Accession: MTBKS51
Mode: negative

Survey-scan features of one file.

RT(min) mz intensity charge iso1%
4.53 478.070 8.2e2 - -
4.53 446.049 7.0e2 - -
4.53 479.068 5.1e2 - -
4.53 447.055 4.8e2 - -
4.53 575.987 1.2e2 1 39
4.54 480.062 2.5e3 1 30
4.54 509.057 1.4e2 - -
4.55 464.078 1.2e2 1 23
4.57 431.195 6.5e2 1 26
4.57 530.114 2.6e2 1 33
4.57 485.113 8.9e1 - -
4.59 753.231 6.7e1 - -
4.62 577.153 3.7e3 - -
4.62 578.164 1.3e3 1 27
4.62 676.079 2.4e2 - -
4.62 677.085 2.1e2 - -
4.67 565.195 3.5e2 1 28
4.69 521.207 3.8e2 1 28
4.69 329.144 2.5e2 1 24
4.69 359.157 1.6e2 1 24
4.70 329.142 2.5e2 1 25
4.70 620.124 1.1e2 - -
4.71 871.332 1.8e2 1 52
4.72 781.293 1.5e2 1 41
4.75 555.230 7.5e1 - -
4.77 717.279 2.0e2 1 45
4.78 855.336 5.6e2 1 49
4.78 675.269 9.2e1 - -
4.79 353.107 7.9e1 - -
4.83 1017.392 2.0e2 1 57
4.89 483.999 3.3e2 - -
4.89 474.150 8.1e1 - -
4.90 701.132 3.1e2 1 51
4.90 421.999 8.9e1 - -
4.90 505.144 8.2e1 1 43
4.90 193.051 7.1e1 - -
4.90 732.065 2.6e3 1 65
4.90 223.045 2.3e3 - -
4.90 339.076 1.1e3 1 19
4.90 164.046 8.7e2 - -
4.90 224.069 8.2e2 - -
4.90 703.113 6.8e2 1 32
4.90 439.002 5.4e2 1 26
4.90 223.421 5.3e2 - -
4.90 731.063 4.0e2 - -
4.90 179.073 3.9e2 1 14
4.90 223.293 3.0e2 - -
4.90 223.518 2.6e2 - -
4.90 309.108 1.6e2 - -
4.90 165.056 1.6e2 - -
4.90 649.180 1.4e2 1 35
4.90 163.045 8.2e1 - -
4.91 677.137 2.4e3 1 39
4.91 133.016 6.5e2 - -
4.91 208.040 4.4e2 1 17
4.91 427.104 4.2e2 1 26
4.91 115.005 3.1e2 - -
4.91 222.057 2.0e2 - -
4.91 517.140 2.0e2 1 29
4.91 225.069 1.9e2 - -
4.91 1073.154 1.8e2 1 48
4.91 149.027 1.6e2 - -
4.91 561.129 1.4e2 1 42
4.91 728.071 1.2e2 - -
4.91 711.150 1.0e2 - -
4.91 695.154 8.0e1 - -
4.91 147.048 7.8e1 - -
4.91 338.069 7.4e1 - -
4.91 166.066 7.0e1 - -
4.91 748.060 7.0e1 - -
4.92 401.132 1.7e2 - -
4.92 680.148 1.5e2 - -
4.92 1070.137 1.1e2 1 105
4.92 665.133 8.2e1 - -
4.92 695.145 6.8e1 - -
4.93 445.118 9.3e1 - -
4.93 485.004 8.6e1 - -
4.93 395.012 7.3e1 - -
4.94 456.006 1.4e2 - -
4.94 455.038 7.9e1 - -
4.96 577.156 1.9e2 1 35
4.98 421.995 8.0e1 - -
4.99 223.057 1.2e3 - -
4.99 533.177 2.1e2 1 32
4.99 179.076 1.4e2 - -
4.99 149.026 9.3e1 - -
5.00 484.007 7.3e1 - -
5.07 357.141 8.7e1 - -
5.14 469.213 2.4e2 1 29
5.16 257.134 9.7e1 - -
5.19 235.103 7.8e1 - -
5.20 533.171 1.3e2 - -
5.28 501.169 1.5e2 - -
5.28 500.161 1.3e2 - -
5.30 462.096 1.1e3 1 21
5.30 478.091 7.6e2 1 23
5.34 419.136 7.0e1 - -
5.42 500.163 2.2e2 1 33
5.44 591.175 1.2e3 1 30
5.59 757.239 8.7e1 1 52
5.61 451.076 7.1e1 - -
5.72 543.177 1.0e2 1 28
5.73 508.104 6.7e1 - -
5.76 591.176 9.5e2 1 33
5.76 736.105 1.2e2 - -
5.87 464.112 7.3e1 - -
5.94 851.344 1.1e2 1 60
5.94 835.351 1.0e2 - -
5.94 835.338 9.3e1 - -
6.01 547.044 7.9e1 - -
6.02 476.092 4.3e3 - -
6.02 477.110 1.6e3 - -
6.02 478.110 1.5e3 - -
6.02 479.119 3.0e2 - -
6.02 575.032 2.9e2 1 30
6.02 480.116 1.5e2 - -
6.02 529.032 6.8e1 - -
6.03 492.105 1.7e3 1 22
6.03 591.029 8.0e1 - -
6.03 341.107 7.7e1 - -
6.04 353.111 1.3e2 - -
6.05 805.333 1.5e2 1 45
6.05 353.107 1.4e2 - -
6.05 371.121 7.2e1 - -
6.06 591.022 7.4e1 - -
6.20 821.334 1.8e2 1 47
6.21 591.177 1.9e2 1 34
6.22 822.330 7.9e1 - -
6.29 519.320 7.1e1 - -
6.38 640.116 7.1e1 - -
6.56 647.276 1.1e2 1 57
6.83 444.141 1.1e2 - -
8.96 530.092 2.7e2 1 34
11.74 100.935 7.0e1 - -
12.71 100.935 7.4e1 - -
12.85 485.286 6.6e1 - -
13.09 485.289 8.1e1 - -
13.42 485.288 9.3e1 1 30
13.57 485.286 9.2e1 - -
13.72 485.285 7.3e1 1 42
15.05 200.859 8.2e1 - -
15.09 144.927 9.2e1 1 19
15.10 619.258 7.4e1 - -
15.22 395.263 2.3e2 1 29
15.23 837.487 9.4e1 - -
15.27 117.930 1.2e2 - -
15.31 216.859 8.2e1 - -
15.32 683.496 6.8e1 - -
15.44 200.859 1.1e2 - -
15.44 395.267 9.2e1 1 33
15.46 395.261 8.3e1 - -
15.50 116.927 4.6e2 - -
15.57 479.378 1.6e2 1 32
15.58 1119.840 6.8e1 - -
15.63 1120.847 6.7e1 - -
15.66 381.283 1.3e2 1 33
15.67 1119.842 6.8e1 - -
15.68 627.445 1.3e2 - -
15.71 683.494 7.3e1 - -
15.79 837.483 7.8e1 - -
15.80 1120.864 7.4e1 - -
15.81 465.338 6.8e1 - -
15.82 683.503 8.2e1 - -
15.84 355.163 8.2e1 1 36
15.85 199.855 1.4e2 - -
15.86 409.282 1.2e2 - -
15.91 451.338 7.7e1 - -
15.92 465.345 8.2e1 - -
15.94 683.502 9.0e1 - -
15.98 453.342 1.2e2 1 37
15.99 467.320 9.3e1 - -
16.06 409.278 1.4e2 - -
16.07 200.861 2.0e2 - -
16.09 100.934 3.2e2 - -
16.12 199.854 1.3e2 - -
16.13 1134.843 6.9e1 - -
16.14 465.344 8.6e1 - -
16.15 683.505 1.1e2 - -
16.17 1120.861 1.1e2 - -
16.19 1105.864 9.3e1 - -
16.22 481.335 1.8e2 1 39
16.24 655.511 2.2e2 1 50
16.24 1119.858 1.6e2 - -
16.26 685.507 8.9e1 - -
16.29 199.854 1.2e2 - -
16.34 627.443 8.4e1 1 58
16.35 669.259 9.1e1 - -
16.36 605.278 8.2e2 1 43
16.36 637.268 1.7e2 - -
16.36 653.269 1.7e2 1 54
16.36 636.260 1.0e2 - -
16.36 465.340 9.2e1 - -
16.36 671.268 7.3e1 - -
16.39 683.509 1.6e3 1 48
16.41 953.552 9.1e2 1 58
16.41 907.546 2.4e2 1 60
16.41 881.493 1.9e2 1 53
16.41 841.462 1.6e2 1 60
16.41 847.431 1.0e2 1 59
16.41 801.437 9.9e1 - -
16.41 144.926 8.0e1 - -
16.41 1025.495 6.6e1 - -
16.45 423.331 2.3e2 1 31
16.46 115.918 5.2e2 - -
16.46 495.319 2.2e2 1 36
16.52 845.620 7.8e1 - -
16.52 740.356 6.9e1 - -
16.54 573.438 1.5e3 - -
16.57 572.428 3.5e3 - -
16.58 574.443 3.8e2 1 27
16.58 613.467 1.3e2 - -
16.59 451.318 2.4e3 - -
16.59 452.328 9.3e2 1 22
16.62 711.504 1.4e2 1 46
16.63 467.354 2.5e2 1 37
16.63 1107.875 1.1e2 - -
16.64 697.508 7.0e1 - -
16.69 915.705 7.7e1 1 66
16.69 845.624 7.4e1 - -
16.69 831.627 6.8e1 - -
16.70 1091.842 8.7e1 1 71
16.70 998.816 8.5e1 - -
16.75 1122.858 1.3e2 - -
16.76 697.511 8.5e1 - -
16.78 1147.867 1.0e2 - -
16.83 574.446 7.9e1 - -
16.84 965.795 9.2e1 - -
16.85 1149.861 1.0e2 1 48
16.85 671.513 9.3e1 1 42
16.85 1137.871 7.0e1 - -
16.86 887.695 4.2e2 1 72
16.86 805.625 8.2e1 - -
16.86 966.801 7.9e1 1 48
16.87 901.678 9.1e2 1 69
16.87 951.780 1.1e2 1 66
16.87 574.437 9.9e1 - -
16.87 916.689 9.7e1 - -
16.87 1065.798 7.1e1 - -
16.87 466.343 7.0e1 - -
16.87 479.335 6.8e1 - -
16.88 929.706 8.1e1 - -
16.89 1093.841 6.9e1 - -
16.90 585.396 7.9e1 1 40
16.91 909.732 7.9e1 - -
16.92 437.343 1.2e3 1 37
16.93 697.514 2.4e2 1 59
16.93 670.520 7.9e1 1 69
16.94 1089.824 9.2e1 - -
16.95 997.815 1.4e2 - -
16.99 845.425 1.3e2 1 54
16.99 277.218 1.1e2 - -
16.99 835.523 6.7e1 1 63
17.00 791.476 1.1e4 - -
17.00 792.499 5.6e3 1 28
17.00 719.439 1.5e3 1 46
17.00 745.492 7.9e2 1 50
17.00 1538.007 2.6e2 1 93
17.00 808.493 2.1e2 1 57
17.00 1491.999 2.0e2 1 92
17.00 112.988 1.4e2 - -
17.00 837.504 1.3e2 - -
17.00 1136.867 1.0e2 - -
17.00 765.443 8.4e1 - -
17.00 773.495 7.6e1 - -
17.00 904.692 7.6e1 - -
17.00 725.415 7.4e1 - -
17.00 249.192 6.7e1 - -
17.01 679.408 1.0e3 1 43
17.01 685.384 6.3e2 1 41
17.01 639.381 2.5e2 1 45
17.01 781.467 1.6e2 1 65
17.01 513.313 8.1e1 1 37
17.01 655.366 6.9e1 - -
17.02 1149.872 1.1e2 - -
17.03 571.383 1.0e2 - -
17.03 1064.798 8.1e1 1 86
17.04 1077.807 8.5e1 - -
17.04 1131.845 7.4e1 - -
17.04 725.527 7.2e1 1 55
17.04 979.789 6.7e1 - -
17.05 981.584 1.1e3 1 57
17.05 1133.857 5.7e2 1 87
17.05 935.583 2.7e2 1 62
17.05 915.691 2.2e2 - -
17.05 873.677 1.4e2 1 65
17.05 889.700 1.1e2 - -
17.05 831.610 1.1e2 - -
17.05 966.806 8.2e1 1 57
17.05 1161.859 7.3e1 - -
17.05 909.747 7.1e1 - -
17.05 1103.851 6.7e1 - -
17.06 1147.857 2.0e2 1 90
17.06 585.368 1.9e2 1 50
17.06 997.804 1.7e2 - -
17.06 815.603 1.5e2 1 61
17.06 1049.580 1.5e2 1 49
17.06 1090.838 1.1e2 - -
17.06 929.707 1.1e2 - -
17.06 1123.858 9.7e1 - -
17.06 917.689 8.5e1 1 57
17.06 465.327 3.5e3 - -
17.06 466.341 1.6e3 1 27
17.06 909.531 2.2e2 - -
17.06 998.582 1.3e2 1 56
17.06 1401.931 7.9e1 1 76
17.07 869.496 1.5e2 - -
17.07 1065.815 7.4e1 - -
17.08 452.415 8.0e1 - -
17.09 479.318 1.4e3 1 36
17.09 910.528 1.3e2 - -
17.10 1143.839 7.0e1 1 73
17.11 870.506 9.2e1 - -
17.11 144.927 7.1e1 - -
17.11 923.727 6.7e1 - -
17.12 699.503 3.1e2 1 51
17.12 700.505 1.7e2 1 31
17.12 677.427 8.6e1 - -
17.12 876.473 6.6e1 - -
17.14 859.593 1.1e2 1 77
17.14 909.732 8.0e1 - -
17.14 1137.860 8.0e1 - -
17.15 697.518 3.9e2 1 51
17.15 698.520 1.9e2 - -
17.15 805.625 8.6e1 - -
17.15 1124.855 7.0e1 - -
17.16 585.371 1.0e2 - -
17.16 1078.815 7.2e1 - -
17.17 1161.873 7.0e1 - -
17.17 101.935 6.7e1 - -
17.17 1091.846 2.4e2 - -
17.17 571.383 1.7e2 - -
17.17 1089.838 1.2e2 - -
17.19 481.336 2.5e2 1 35
17.19 1117.835 7.3e1 - -
17.19 1162.862 6.7e1 1 85
17.20 451.352 1.6e3 - -
17.20 452.361 6.2e2 1 24
17.20 887.687 1.7e2 - -
17.20 1093.849 9.8e1 - -
17.20 113.929 6.6e1 - -
17.20 763.587 6.6e1 - -
17.21 965.800 1.2e2 - -
17.21 983.784 8.5e1 - -
17.21 930.715 8.0e1 - -
17.21 1131.830 6.9e1 - -
17.22 952.787 6.9e1 - -
17.23 923.708 6.7e1 - -
17.23 685.509 6.6e1 - -
17.26 479.341 4.4e2 - -
17.26 917.699 6.7e1 - -
17.28 1063.788 1.3e2 - -
17.29 1123.864 1.0e2 - -
17.31 903.683 8.6e1 - -
17.32 669.526 2.0e3 1 49
17.32 528.454 7.6e1 - -
17.32 1109.858 6.5e1 - -
17.33 1049.788 8.0e1 - -
17.33 1035.783 6.8e1 1 66
17.34 200.862 8.0e1 - -
17.34 1142.838 6.8e1 1 112
17.34 527.451 1.9e2 - -
17.35 1077.809 7.9e1 - -
17.38 1033.771 6.7e1 - -
17.39 573.444 1.2e2 - -
17.39 829.620 7.1e1 - -
17.40 684.513 1.2e2 - -
17.40 979.776 8.1e1 1 95
17.40 1118.853 6.7e1 - -
17.41 1119.848 2.3e3 1 79
17.41 1064.796 1.5e2 - -
17.41 929.705 1.0e2 - -
17.41 983.790 8.0e1 - -
17.41 1103.840 7.7e1 - -
17.41 951.783 7.6e1 - -
17.41 1011.795 7.5e1 - -
17.41 952.772 6.8e1 - -
17.42 1147.866 2.0e2 - -
17.42 1077.812 1.0e2 - -
17.42 1090.833 1.0e2 - -
17.42 1131.851 7.2e1 - -
17.42 1033.785 6.7e1 - -
17.43 683.509 2.3e2 - -
17.43 685.511 6.8e1 - -
17.44 1123.864 1.2e2 - -
17.44 965.791 1.2e2 - -
17.44 917.696 1.0e2 - -
17.45 793.518 4.1e2 1 50
17.45 721.467 7.0e1 - -
17.45 697.520 4.9e2 1 51
17.45 887.689 1.2e2 - -
17.45 845.615 1.1e2 1 56
17.46 641.491 1.0e2 - -
17.46 134.898 8.8e1 - -
17.46 1141.823 7.6e1 - -
17.48 1149.856 1.1e2 - -
17.48 1179.842 6.6e1 - -
17.50 683.501 2.0e2 1 59
17.50 1103.852 7.3e1 - -
17.50 1141.838 7.1e1 - -
17.50 819.528 2.8e3 1 46
